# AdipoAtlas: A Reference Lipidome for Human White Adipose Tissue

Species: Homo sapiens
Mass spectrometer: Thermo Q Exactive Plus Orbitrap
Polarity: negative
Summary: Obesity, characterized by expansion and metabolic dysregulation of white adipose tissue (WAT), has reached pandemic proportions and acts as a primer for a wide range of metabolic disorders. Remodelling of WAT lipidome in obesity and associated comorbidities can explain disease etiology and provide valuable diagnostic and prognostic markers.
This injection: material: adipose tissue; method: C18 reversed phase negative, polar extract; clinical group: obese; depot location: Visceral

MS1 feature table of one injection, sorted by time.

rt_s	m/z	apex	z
1153	829.644	9.2e5	1
1153	806.591	6.9e5	1
1153	900.594	5.2e5	1
1153	134.866	3.9e5	-
1153	239.059	9.5e4	-
1153	313.078	6.3e4	-
1153	820.547	6.1e4	-
1153	1036.569	6.1e4	-
1153	875.582	5.1e4	-
1156	115.021	7.2e4	-
1157	718.539	4.5e4	1
1158	801.628	5.2e4	1
1158	715.547	5.1e4	-
1160	800.625	1.0e5	-
1160	221.024	5.0e4	-
1161	812.542	2.8e5	1
1161	880.529	9.4e4	1
1161	612.557	8.2e4	-
1161	698.512	6.7e4	1
1161	1249.813	4.7e4	1
1161	948.516	4.2e4	1
1162	160.976	1.2e5	-
1162	135.010	6.7e4	-
1162	897.631	1.6e5	1
1162	676.588	7.7e4	-
1162	965.618	6.7e4	1
1162	826.641	4.3e4	1
1166	105.017	7.7e4	-
1167	256.955	6.0e4	-
1168	160.976	1.2e5	-
1171	624.557	1.8e5	1
1172	316.948	1.0e6	-
1173	158.978	9.7e5	-
1173	778.575	3.8e5	1
1173	159.975	7.3e4	-
1174	875.685	6.3e4	-
1174	846.563	7.1e4	-
1174	648.593	4.9e4	-
1174	205.014	4.5e4	-
1175	655.507	2.1e5	1
